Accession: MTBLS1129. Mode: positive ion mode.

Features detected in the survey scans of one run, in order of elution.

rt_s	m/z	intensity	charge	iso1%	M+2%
127	233.149	5.3e3	-	-	-
127	489.938	4.4e3	3	107	-
128	367.707	8.4e3	-	-	-
128	302.686	6.2e3	2	47	-
128	367.958	5.9e3	-	-	-
128	489.931	4.7e3	3	100	-
128	399.549	3.8e3	3	58	-
128	385.114	4.4e3	-	-	-
128	189.121	3.7e3	-	-	-
128	299.191	6.4e3	2	35	-
128	300.687	5.4e3	1	35	-
128	413.702	4.5e3	-	-	-
128	327.160	4.3e3	2	44	-
129	461.251	1.8e4	1	19	-
129	406.203	1.4e4	2	37	-
129	390.212	1.2e4	1	28	-
129	407.211	1.0e4	2	37	-
129	250.103	6.1e3	-	-	-
129	204.134	4.8e3	-	-	-
129	231.630	4.4e3	-	-	-
129	315.193	4.1e3	-	-	-
129	345.248	3.6e3	-	-	-
129	247.128	1.6e4	-	-	-
129	521.270	1.4e4	2	56	-
129	348.183	1.4e4	-	-	-
129	307.508	1.4e4	-	-	-
129	450.264	1.1e4	-	-	-
129	360.500	7.8e3	3	55	-
129	307.838	7.2e3	-	-	-
129	201.122	5.6e3	-	-	-
129	450.759	5.1e3	-	-	-
129	460.749	4.5e3	-	-	-
129	315.530	4.2e3	3	43	-
129	344.685	3.7e3	-	-	-
129	120.080	1.5e4	-	-	-
129	223.105	1.0e4	-	-	-
130	434.231	3.7e3	-	-	-
130	431.531	4.0e3	3	77	-
130	390.206	1.3e4	3	56	-
130	326.169	1.1e4	1	20	-
130	267.169	5.7e3	-	-	-
130	362.419	5.1e3	-	-	-
130	506.261	4.3e3	-	-	-
130	632.823	3.8e3	-	-	-
131	482.886	6.2e3	3	76	-
131	362.671	3.9e3	-	-	-
131	408.889	1.4e4	-	-	-
131	70.012	6.0e3	-	-	-
131	218.151	8.1e3	1	13	-
131	409.551	3.6e3	-	-	-
132	239.966	6.7e3	-	-	-
132	81.520	5.9e3	-	-	-
132	306.143	4.3e3	-	-	-
132	384.889	4.2e3	-	-	-
132	284.416	4.0e3	-	-	-
132	224.630	3.7e3	-	-	-
132	207.110	2.0e4	-	-	-
132	255.942	1.2e4	-	-	-
132	284.171	6.2e3	-	-	-
132	354.216	5.9e3	3	52	-
132	301.189	3.6e3	-	-	-
132	201.043	3.6e3	-	-	-
132	288.191	5.2e3	-	-	-
132	236.999	5.0e3	-	-	-
132	296.158	4.2e3	-	-	-
132	477.556	3.9e3	3	65	-
132	543.275	4.1e3	-	-	-
133	403.554	6.8e3	3	65	-
133	200.604	5.6e3	-	-	-
133	132.101	4.2e3	-	-	-
133	400.195	4.0e3	-	-	-
133	187.056	3.6e3	-	-	-
133	402.189	8.3e3	2	43	-
133	417.246	1.4e4	1	15	-
133	373.197	1.2e4	2	44	-
133	254.135	4.5e3	-	-	-
134	430.229	2.3e4	1	23	-
134	376.194	2.0e4	-	-	-
134	472.756	1.8e4	2	47	-
134	388.153	1.4e4	2	33	-
134	185.165	1.4e4	-	-	-
134	403.157	1.3e4	2	42	-
134	395.173	1.2e4	2	49	-
134	767.357	9.3e3	1	35	-
134	392.168	8.9e3	2	35	-
134	376.701	8.8e3	-	-	-
134	359.263	7.0e3	-	-	-
134	751.387	6.9e3	1	40	-
134	269.106	6.1e3	-	-	-
134	517.493	5.9e3	-	-	-
134	375.184	5.1e3	-	-	-
134	300.191	5.0e3	-	-	-
134	259.104	4.4e3	-	-	-
134	391.665	4.4e3	-	-	-
134	326.138	4.3e3	-	-	-
134	409.717	4.3e3	-	-	-
134	411.144	3.9e3	-	-	-
134	413.200	3.8e3	-	-	-
134	334.651	1.4e4	-	-	-
134	394.716	5.0e3	-	-	-
134	325.641	3.9e3	-	-	-
134	430.707	3.7e3	-	-	-
134	316.051	3.9e3	-	-	-
135	621.758	4.8e3	-	-	-
135	241.979	3.6e3	-	-	-
135	296.160	1.5e4	-	-	-
135	420.259	1.0e4	-	-	-
135	480.262	1.6e4	2	48	-
135	403.880	1.6e4	3	51	-
135	554.266	1.4e4	-	-	-
135	143.081	1.2e4	-	-	-
135	570.230	8.0e3	1	31	-
135	277.107	7.7e3	-	-	-
135	391.430	6.5e3	-	-	-
135	115.086	6.1e3	-	-	-
135	424.695	6.0e3	-	-	-
135	190.751	5.9e3	-	-	-
136	536.806	1.0e4	2	54	-
136	605.310	6.2e3	2	65	-
136	270.191	6.2e3	-	-	-
136	597.322	3.8e3	2	56	-
136	424.253	1.0e4	1	23	-
136	536.800	8.4e3	2	68	-
136	147.034	4.3e3	-	-	-
136	466.223	3.5e3	-	-	-
136	303.500	2.0e4	3	49	-
136	487.744	1.7e4	1	28	-
136	476.980	1.5e4	-	-	-
136	405.200	1.3e4	-	-	-
136	387.185	9.5e3	-	-	-
136	514.703	8.0e3	2	52	-
136	506.716	7.0e3	1	26	-
136	325.499	6.6e3	3	63	-
136	427.221	5.4e3	-	-	-
136	487.320	5.4e3	-	-	-
136	343.474	4.6e3	-	-	-
136	952.498	4.6e3	1	63	-
136	373.721	4.5e3	2	44	-
136	350.216	4.5e3	-	-	-
137	181.072	1.7e4	-	-	-
137	253.118	1.4e4	-	-	-
137	212.140	1.2e4	-	-	-
137	226.135	9.9e3	-	-	-
137	328.799	5.5e3	3	72	-
137	507.224	4.2e3	2	44	-
137	313.083	2.5e4	-	-	-
137	190.031	1.6e4	-	-	-
137	174.079	8.3e3	-	-	-
137	279.092	7.9e3	-	-	-
137	353.022	7.8e3	-	-	-
137	332.217	6.2e3	-	-	-
137	191.037	4.1e3	-	-	-
137	175.085	4.0e3	-	-	-
137	355.020	3.9e3	-	-	-
137	213.162	3.6e3	-	-	-
137	403.706	3.6e3	-	-	-
137	359.658	1.8e4	2	37	-
137	680.359	1.0e4	1	42	-
137	207.112	7.3e3	-	-	-
137	557.783	7.2e3	2	59	-
137	240.108	6.8e3	3	40	-
138	239.149	8.8e3	-	-	-
138	366.526	8.1e3	3	44	-
138	298.096	2.4e4	1	14	-
138	136.061	8.7e3	-	-	-
138	364.959	5.3e3	2	37	-
138	392.705	4.3e3	-	-	-
138	345.151	2.5e4	-	-	-
138	255.942	1.2e4	-	-	-
138	367.229	4.3e3	-	-	-
138	353.216	3.5e3	-	-	-
138	255.945	1.2e4	-	-	-
138	308.195	6.9e3	2	43	-
139	375.184	1.3e4	1	23	-
139	566.254	7.4e3	2	59	-
139	423.254	7.9e3	2	48	-
139	629.362	1.3e4	-	-	-
140	346.221	1.5e4	1	20	-
140	217.080	9.0e3	-	-	-
140	434.571	6.5e3	3	78	-
140	302.198	4.9e3	-	-	-
140	651.349	4.2e3	-	-	-
140	159.091	2.1e4	-	-	-
140	117.056	1.8e4	-	-	-
140	132.079	1.6e4	1	14	-
140	115.053	1.5e4	-	-	-
140	188.316	1.3e4	-	-	-
140	130.065	1.2e4	-	-	-
140	142.065	9.9e3	-	-	-
140	227.078	9.0e3	-	-	-
140	145.083	6.7e3	-	-	-
140	306.037	6.1e3	-	-	-
140	160.076	5.0e3	-	-	-
140	373.002	4.9e3	-	-	-
140	341.011	3.6e3	-	-	-
140	289.049	1.4e4	-	-	-
140	622.322	8.0e3	-	-	-
140	329.195	8.0e3	3	61	-
140	622.079	5.8e3	2	97	-
140	498.264	4.0e3	-	-	-
140	497.865	3.6e3	-	-	-
141	148.075	7.4e3	-	-	-
141	498.064	4.5e3	-	-	-
141	301.073	3.7e3	-	-	-
141	389.203	3.6e3	-	-	-
141	480.241	3.6e3	-	-	-
141	590.316	1.6e4	-	-	-
141	590.059	1.2e4	2	75	-
141	416.246	9.5e3	2	47	-
141	520.745	9.1e3	2	59	-
141	472.452	6.9e3	-	-	-
141	472.250	6.5e3	-	-	-
141	472.653	4.8e3	-	-	-
141	338.502	4.6e3	-	-	-
142	487.777	1.8e4	2	53	-
142	326.173	1.2e4	-	-	-
142	708.359	1.0e4	-	-	-
142	566.890	8.9e3	-	-	-
142	483.767	8.1e3	-	-	-
142	322.847	7.4e3	-	-	-
142	708.110	7.0e3	2	126	-
142	439.244	6.4e3	3	73	-
142	594.804	5.1e3	2	59	-
142	566.692	5.0e3	-	-	-
142	506.745	4.6e3	2	81	-
142	547.639	4.5e3	3	102	-
142	708.857	4.3e3	-	-	-
142	410.977	4.2e3	-	-	-
142	509.761	3.9e3	-	-	-
142	410.223	1.4e4	2	45	-
142	567.086	6.8e3	-	-	-
142	574.477	4.1e3	-	-	-
142	386.626	1.1e4	2	30	-
142	734.300	9.4e3	1	29	-
142	126.991	5.3e3	-	-	-
143	441.332	7.2e3	-	-	-
143	311.513	4.4e3	3	39	-
143	114.091	2.5e4	-	-	-
143	372.218	1.9e4	2	43	-
143	304.186	1.5e4	1	17	-
143	281.113	7.5e3	-	-	-
143	173.091	6.3e3	-	-	-
143	221.169	5.1e3	-	-	-
143	335.857	4.3e3	-	-	-
143	300.707	1.1e4	-	-	-
143	281.110	7.4e3	-	-	-
143	490.267	5.2e3	-	-	-
143	410.461	4.7e3	-	-	-
143	176.554	4.7e3	-	-	-
143	396.710	3.9e3	-	-	-
143	401.221	1.9e4	-	-	-
143	273.951	7.9e3	-	-	-
143	546.942	6.0e3	-	-	-
143	509.610	3.9e3	3	78	-
144	437.259	2.2e4	2	42	-
144	400.973	2.1e4	2	45	-
144	692.371	4.4e3	-	-	-
144	262.120	3.9e3	-	-	-
144	573.302	6.3e3	2	68	-
144	346.222	7.6e3	-	-	-
144	472.923	5.8e3	3	76	-
145	184.618	2.5e4	2	33	-
145	488.729	1.0e4	2	56	-
145	237.134	9.5e3	-	-	-
145	338.803	4.1e3	-	-	-
145	442.561	2.5e4	-	-	-
145	389.545	1.4e4	3	61	-
145	443.226	6.9e3	-	-	-
145	583.811	6.3e3	2	65	-
145	390.209	6.0e3	-	-	-
145	317.216	5.2e3	-	-	-
145	437.900	4.3e3	-	-	-
145	383.540	4.1e3	3	65	-
145	332.180	3.9e3	-	-	-
145	504.779	3.8e3	-	-	-
145	466.923	3.8e3	3	75	-
145	362.196	6.5e3	-	-	-
145	676.340	5.3e3	-	-	-
145	558.039	4.2e3	-	-	-
146	231.169	9.6e3	-	-	-
146	601.316	8.5e3	1	28	-
146	257.975	6.3e3	-	-	-
146	341.184	5.1e3	-	-	-
146	547.620	5.0e3	3	86	-
146	337.698	3.6e3	-	-	-
146	283.172	1.9e4	-	-	-
146	572.290	9.2e3	3	89	-
146	160.074	9.0e3	-	-	-
146	476.251	8.4e3	-	-	-
146	429.468	6.2e3	2	56	-
146	558.292	5.7e3	2	35	-
146	429.723	5.7e3	-	-	-
146	549.758	5.4e3	-	-	-
146	464.569	5.2e3	-	-	-
146	366.844	3.8e3	-	-	-
146	185.022	6.4e3	-	-	-
146	321.130	4.2e3	-	-	-
146	178.085	4.1e3	-	-	-
146	288.204	3.7e3	-	-	-
147	686.317	1.3e4	-	-	-
147	504.936	9.3e3	3	94	-
147	362.635	8.5e3	-	-	-
147	218.151	7.0e3	-	-	-
147	126.994	5.4e3	-	-	-
147	272.933	8.2e3	-	-	-
147	155.153	7.2e3	-	-	-
147	359.228	1.2e4	-	-	-
147	139.017	9.9e3	-	-	-
147	118.122	7.1e3	-	-	-
147	218.148	7.0e3	-	-	-
147	451.238	5.5e3	2	48	-
148	319.128	8.4e3	-	-	-
148	436.197	2.1e4	-	-	-
148	434.873	1.6e4	3	61	-
148	651.808	9.4e3	2	72	-
148	486.291	8.2e3	1	25	-
148	328.221	6.7e3	-	-	-
148	227.177	5.6e3	-	-	-
148	199.188	4.7e3	-	-	-
148	398.241	3.5e3	-	-	-
148	436.192	2.3e4	1	24	-
148	346.232	1.7e4	1	19	-
148	405.215	1.5e4	-	-	-
148	405.416	1.4e4	-	-	-
148	674.686	1.3e4	3	87	-
148	405.619	1.2e4	-	-	-
148	507.018	1.2e4	-	-	-
148	516.003	9.0e3	2	42	-
148	515.758	8.9e3	2	75	-
148	447.524	8.2e3	-	-	-
148	547.947	8.0e3	3	76	-
148	414.211	7.3e3	-	-	-
148	227.174	6.3e3	-	-	-
148	412.807	6.1e3	-	-	-
148	473.897	5.5e3	3	101	-
148	687.667	4.6e3	-	-	-
148	389.553	4.1e3	-	-	-
148	405.817	4.0e3	-	-	-
148	413.211	3.9e3	-	-	-
148	502.014	3.6e3	-	-	-
149	353.655	2.2e4	2	31	-
149	461.253	2.0e4	3	64	-
149	405.422	1.4e4	-	-	-
149	488.288	1.1e4	1	20	-
149	706.298	1.0e4	2	74	-
149	691.367	9.5e3	2	71	-
149	465.874	8.8e3	3	102	-
149	479.202	8.6e3	-	-	-
149	417.246	8.1e3	-	-	-
149	617.326	8.1e3	1	33	-
149	413.004	5.8e3	-	-	-
149	698.313	5.5e3	2	81	-
149	363.139	5.5e3	-	-	-
149	725.266	5.1e3	-	-	-
149	458.772	5.1e3	-	-	-
149	452.552	4.8e3	3	61	-
149	491.757	4.5e3	-	-	-
149	478.525	4.5e3	3	90	-
149	646.841	3.9e3	-	-	-
149	461.247	1.7e4	3	74	-
149	483.850	9.8e3	3	92	-
149	443.688	8.1e3	-	-	-
149	324.189	6.6e3	-	-	-
149	304.158	5.4e3	-	-	-
149	535.746	4.6e3	2	59	-
149	472.204	4.3e3	3	47	-
149	379.166	3.8e3	-	-	-
149	496.501	3.6e3	3	100	-
149	477.563	8.6e3	3	82	-
149	301.116	6.7e3	-	-	-
149	534.738	6.4e3	-	-	-
149	424.897	5.9e3	-	-	-
149	494.623	5.2e3	3	71	-
149	263.141	4.4e3	-	-	-
149	128.019	1.8e4	-	-	-
149	384.769	7.5e3	-	-	-
149	274.965	4.3e3	-	-	-
150	760.880	2.3e4	2	80	-
150	505.265	1.3e4	3	65	-
150	779.850	1.1e4	2	72	-
150	370.203	1.0e4	-	-	-
150	515.249	6.8e3	-	-	-
150	772.375	5.8e3	-	-	-
150	507.592	4.9e3	3	71	-
150	400.175	3.8e3	-	-	-
150	554.799	3.6e3	2	70	-
150	454.245	2.0e4	2	50	-
150	126.996	6.5e3	-	-	-
150	532.887	6.4e3	3	83	-
150	399.919	4.7e3	2	41	-
150	416.898	6.9e3	-	-	-
150	465.230	5.0e3	-	-	-
150	208.944	3.7e3	-	-	-
151	269.126	1.1e4	-	-	-
151	344.178	4.1e3	-	-	-
151	198.940	2.4e4	-	-	-
151	429.254	2.0e4	-	-	-
151	188.917	1.6e4	-	-	-
151	273.955	1.2e4	-	-	-
151	140.998	8.2e3	-	-	-
